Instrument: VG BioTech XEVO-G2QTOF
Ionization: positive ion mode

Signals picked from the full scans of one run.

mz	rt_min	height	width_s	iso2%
207.042	2.58	3.6e2	1	-
355.109	2.58	1.3e2	1	-
229.153	2.58	1.2e2	2	-
130.007	2.59	3.0e2	2	-
179.033	2.59	2.5e2	2	-
213.076	2.59	2.0e2	2	-
984.351	2.59	1.9e2	3	-
341.134	2.59	1.3e2	2	-
105.068	2.59	1.2e2	2	-
168.065	2.60	4.3e2	3	-
128.951	2.60	4.1e2	6	-
170.080	2.60	1.5e2	5	-
371.101	2.60	1.3e2	2	-
369.081	2.60	1.5e2	1	-
484.200	2.61	3.5e2	1	-
115.075	2.61	1.2e2	5	-
154.988	2.61	2.0e2	4	-
166.088	2.61	1.8e2	2	-
229.601	2.61	1.2e2	2	-
499.143	2.62	2.7e2	1	-
984.364	2.62	2.4e2	2	-
329.142	2.62	2.0e2	2	-
148.060	2.62	1.9e2	9	-
163.077	2.62	1.2e2	2	-
128.948	2.62	4.2e2	1	-
111.019	2.62	4.2e2	4	-
143.039	2.62	2.5e2	1	-
169.976	2.62	4.0e2	4	-
186.955	2.62	3.6e2	6	-
345.136	2.62	3.0e2	3	-
317.101	2.62	2.8e2	1	-
229.157	2.62	1.3e2	1	-
519.164	2.63	3.2e2	2	-
202.949	2.63	2.3e2	8	-
205.086	2.63	1.8e2	2	-
646.257	2.63	1.6e2	6	-
102.011	2.63	1.4e2	3	-
691.177	2.63	1.4e2	1	-
502.152	2.63	1.1e2	3	-
181.049	2.63	2.8e2	5	-
454.172	2.63	2.8e2	3	-
474.102	2.63	2.6e2	3	-
111.021	2.63	2.4e2	9	-
501.136	2.63	4.3e2	5	-
193.074	2.63	3.1e2	2	-
168.060	2.63	1.3e2	1	-
297.078	2.63	1.2e2	2	-
520.155	2.64	1.6e2	2	-
339.076	2.64	1.4e2	7	-
89.506	2.64	1.3e2	14	-
747.137	2.65	3.2e2	4	-
169.973	2.65	2.1e2	6	-
229.150	2.65	1.4e2	4	-
142.086	2.66	4.0e2	6	-
323.054	2.66	3.3e2	4	-
500.121	2.66	2.8e2	4	-
763.119	2.66	2.6e2	6	-
721.194	2.66	1.6e2	6	-
1089.773	2.66	1.5e2	15	-
721.154	2.66	1.5e2	6	-
1416.399	2.66	1.4e2	6	-
723.179	2.69	4.0e2	22	-
223.131	2.69	2.4e2	5	-
745.125	2.69	2.3e2	6	-
1063.291	2.69	1.5e2	11	-
129.018	2.69	1.3e2	11	-
533.117	2.69	1.2e2	10	-
298.095	2.71	3.0e2	8	-
154.992	2.71	1.7e2	9	-
186.960	2.71	1.6e2	8	-
619.259	2.71	1.5e2	12	-
165.055	2.73	3.0e2	6	-
531.105	2.73	1.5e2	6	-
801.118	2.73	1.5e2	8	-
175.060	2.74	3.4e2	14	-
659.151	2.74	2.6e2	6	-
533.131	2.74	1.9e2	11	-
130.005	2.74	1.8e2	8	-
125.061	2.74	1.7e2	4	-
736.652	2.75	4.1e2	18	-
723.164	2.75	2.7e2	16	-
289.110	2.75	2.7e2	4	-
487.117	2.75	2.4e2	3	-
394.591	2.75	1.8e2	9	-
166.082	2.75	1.1e2	4	-
804.137	2.76	4.1e2	12	-
182.985	2.76	3.3e2	12	-
658.148	2.76	2.8e2	10	-
659.168	2.76	2.1e2	7	-
734.645	2.76	1.9e2	3	-
519.131	2.76	1.8e2	10	-
381.560	2.76	1.7e2	5	-
713.211	2.76	1.2e2	11	-
913.314	2.78	2.1e2	7	-
351.141	2.78	1.8e2	7	-
725.176	2.78	1.6e2	10	-
308.088	2.78	1.5e2	9	-
807.102	2.78	1.4e2	13	-
137.062	2.81	1.8e2	11	-
141.961	2.81	1.5e2	7	-
